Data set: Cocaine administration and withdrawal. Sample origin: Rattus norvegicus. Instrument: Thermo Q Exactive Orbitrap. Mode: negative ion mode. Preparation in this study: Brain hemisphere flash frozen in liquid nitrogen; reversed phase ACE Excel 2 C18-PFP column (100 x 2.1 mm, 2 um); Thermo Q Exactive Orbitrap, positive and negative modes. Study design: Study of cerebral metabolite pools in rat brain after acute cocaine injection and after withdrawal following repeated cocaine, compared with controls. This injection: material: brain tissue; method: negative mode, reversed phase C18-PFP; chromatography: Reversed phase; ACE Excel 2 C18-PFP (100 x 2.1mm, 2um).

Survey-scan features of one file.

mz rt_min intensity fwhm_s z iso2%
388.1 2.88 7.9e3 3 - -
332.2 2.88 7.6e3 2 - -
864.1 2.88 7.6e3 3 - -
743.0 2.88 7.6e3 2 - -
386.2 2.88 7.4e3 2 - -
747.4 2.88 7.1e3 3 - -
928.7 2.88 6.7e3 2 - -
982.0 2.88 6.4e3 4 1 -
497.0 2.88 6.3e3 2 - -
967.0 2.88 6.2e3 7 - -
505.0 2.88 6.1e3 2 - -
904.0 2.88 5.9e3 3 - -
668.0 2.88 5.9e3 3 - -
741.1 2.88 5.8e3 2 - -
868.1 2.88 5.8e3 4 - -
955.2 2.88 5.8e3 6 - -
763.4 2.88 5.7e3 3 - -
658.1 2.88 5.7e3 3 - -
532.2 2.88 5.6e3 3 - -
557.1 2.88 5.6e3 4 - -
183.0 2.89 2.1e4 2 - -
328.3 2.89 2.0e4 2 - -
636.3 2.89 1.6e4 2 1 -
749.7 2.89 1.6e4 3 - -
840.1 2.89 1.5e4 2 - -
839.0 2.89 1.5e4 2 - -
915.0 2.89 1.2e4 3 - -
319.1 2.89 1.1e4 2 - -
586.4 2.89 1.1e4 3 - -
971.1 2.89 1.1e4 2 - -
890.7 2.89 1.0e4 2 - -
913.1 2.89 9.9e3 4 1 -
446.2 2.89 8.6e3 2 - -
786.7 2.89 8.6e3 2 - -
378.1 2.89 8.2e3 2 - -
771.0 2.89 8.1e3 2 1 -
632.2 2.89 8.0e3 2 - -
952.9 2.89 7.8e3 2 - -
921.2 2.89 7.1e3 5 - -
279.2 2.89 7.0e3 3 - -
755.1 2.89 7.0e3 3 - -
333.2 2.89 6.9e3 2 - -
710.0 2.89 6.8e3 4 - -
543.4 2.89 6.7e3 2 - -
863.0 2.89 6.6e3 3 - -
502.4 2.89 6.6e3 3 1 -
285.2 2.89 6.5e3 3 - -
884.9 2.89 6.4e3 3 - -
554.1 2.89 6.4e3 3 - -
239.2 2.89 6.3e3 3 - -
937.6 2.89 6.1e3 2 - -
283.2 2.89 6.0e3 6 - -
879.0 2.89 5.8e3 6 - -
429.4 2.89 5.7e3 3 - -
908.0 2.89 5.7e3 2 - -
277.2 2.89 5.6e3 3 - -
474.3 2.89 3.4e4 3 1 30
456.2 2.89 2.8e4 2 - -
841.0 2.89 2.6e4 2 1 -
691.8 2.89 2.4e4 2 1 -
642.0 2.89 2.2e4 4 - -
906.3 2.89 2.2e4 3 - -
509.3 2.89 2.1e4 2 1 15
586.9 2.89 1.4e4 2 1 -
638.0 2.89 1.3e4 2 - -
858.9 2.89 1.2e4 3 - -
355.2 2.89 1.1e4 3 - -
871.1 2.89 9.9e3 3 - -
894.0 2.89 9.4e3 4 - -
517.2 2.89 9.3e3 2 - -
893.2 2.89 9.0e3 3 - -
329.3 2.89 8.9e3 3 - -
519.1 2.89 8.6e3 3 - -
469.3 2.89 8.4e3 2 - -
960.6 2.89 7.8e3 2 - -
661.3 2.89 7.2e3 2 - -
500.3 2.89 6.8e3 2 - -
663.2 2.89 6.7e3 3 - -
560.0 2.89 6.7e3 4 - -
826.7 2.89 6.5e3 3 1 -
356.2 2.89 6.3e3 4 - -
178.1 2.89 6.3e3 2 - -
848.8 2.89 6.2e3 4 - -
315.1 2.89 6.2e3 2 - -
786.3 2.89 6.0e3 5 1 -
876.5 2.89 5.9e3 6 - -
994.9 2.89 5.9e3 6 - -
568.2 2.89 5.7e3 4 - -
540.2 2.90 2.4e4 2 1 21
301.5 2.90 1.2e4 1 - -
623.1 2.90 1.2e4 4 1 -
258.2 2.90 1.2e4 2 - -
439.2 2.90 1.1e4 3 - -
558.2 2.90 1.1e4 3 - -
343.2 2.90 8.6e3 4 - -
735.1 2.90 8.4e3 4 - -
802.0 2.90 8.3e3 1 - -
562.2 2.90 7.6e3 4 - -
443.2 2.90 7.2e3 4 - -
430.3 2.90 7.1e3 2 - -
847.1 2.90 6.8e3 2 - -
943.2 2.90 6.6e3 4 1 -
717.3 2.90 6.4e3 4 - -
957.1 2.90 6.0e3 3 - -
981.0 2.90 5.9e3 4 - -
964.9 2.90 5.9e3 3 - -
708.0 2.90 5.8e3 4 - -
344.2 2.90 5.7e3 2 - -
298.2 2.90 5.6e3 4 - -
581.1 2.91 2.8e4 2 1 -
738.1 2.91 2.6e4 2 1 -
583.1 2.91 1.9e4 2 1 -
438.3 2.91 1.5e4 2 - -
560.6 2.91 1.1e4 1 - -
756.6 2.91 9.5e3 3 - -
213.1 2.91 8.0e3 2 - -
966.2 2.91 7.5e3 2 - -
984.3 2.91 7.3e3 7 - -
923.4 2.91 7.2e3 2 - -
665.1 2.91 7.1e3 3 - -
797.8 2.91 6.9e3 3 - -
780.2 2.91 6.5e3 3 - -
281.2 2.91 6.4e3 7 - -
781.9 2.91 6.1e3 4 - -
963.9 2.91 5.9e3 6 - -
783.1 2.91 2.7e4 3 1 -
733.9 2.91 1.1e4 3 - -
558.9 2.91 1.1e4 3 - -
754.1 2.91 9.2e3 3 - -
466.2 2.91 8.6e3 2 - -
920.2 2.91 6.5e3 8 - -
731.8 2.92 2.7e4 2 1 -
628.2 2.92 1.2e4 3 1 -
988.9 2.92 1.0e4 2 1 -
909.2 2.92 6.6e3 3 1 -
756.1 2.92 6.1e3 4 - -
745.2 2.93 4.1e4 4 - -
605.2 2.93 2.5e4 3 - -
747.1 2.93 1.4e4 5 - -
585.3 2.93 9.6e3 4 - -
604.1 2.93 7.0e3 5 - -
167.0 2.93 6.1e3 3 - -
270.1 2.94 2.3e4 5 - -
718.8 2.94 9.2e3 1 - -
193.1 2.94 8.8e3 2 1 -
731.4 2.94 7.0e3 4 - -
840.7 2.94 5.7e3 3 - -
381.9 2.95 2.1e4 4 1 -
458.0 2.95 1.0e4 4 - -
272.1 2.95 9.4e3 4 - -
911.1 2.95 7.3e3 4 1 -
746.1 2.95 1.5e4 4 - -
602.0 2.95 9.3e3 2 - -
767.0 2.95 8.7e3 3 1 -
789.0 2.95 5.7e3 5 - -
559.3 2.96 1.0e4 2 - -
765.0 2.96 9.9e3 3 1 -
770.4 2.96 8.6e3 6 - -
384.1 2.96 7.4e3 6 - -
910.8 2.96 6.9e3 6 - -
884.4 2.96 5.9e3 3 1 -
882.5 2.97 6.5e3 2 - -
781.1 2.97 5.8e3 3 - -
758.1 2.98 9.1e3 3 - -
777.2 2.98 7.3e3 3 1 -
810.0 2.98 7.0e3 3 - -
642.3 2.98 5.6e3 4 - -
735.1 2.98 1.2e4 2 - -
760.1 2.98 9.8e3 2 1 -
815.8 2.98 8.7e3 4 - -
790.0 2.98 7.2e3 3 1 -
773.1 2.99 3.8e4 2 1 -
287.1 2.99 2.1e4 2 1 -
241.2 2.99 1.8e4 2 - -
271.1 2.99 1.5e4 2 - -
242.2 2.99 1.1e4 2 - -
759.3 2.99 8.4e3 3 - -
574.0 2.99 6.1e3 3 - -
903.5 3.00 2.9e4 2 1 -
775.2 3.00 2.0e4 2 1 -
338.3 3.00 1.3e4 3 - -
377.2 3.01 2.2e4 2 1 -
397.1 3.01 1.3e4 3 - -
603.0 3.01 1.2e4 2 - -
522.4 3.01 7.8e3 7 - -
227.0 3.01 7.6e3 2 - -
846.9 3.02 2.7e4 2 1 26
253.2 3.02 1.8e4 2 - -
374.3 3.02 1.2e4 2 - -
372.2 3.02 9.8e3 2 - -
823.0 3.02 6.0e3 5 - -
465.2 3.02 3.9e4 2 1 -
832.3 3.02 7.1e3 3 - -
888.3 3.02 6.0e3 4 - -
469.1 3.03 6.8e3 3 - -
504.2 3.04 7.2e3 2 - -
373.1 3.05 1.7e4 3 - -
241.2 3.05 1.2e4 2 - -
507.3 3.05 9.4e3 2 1 -
309.1 3.05 8.7e3 2 - -
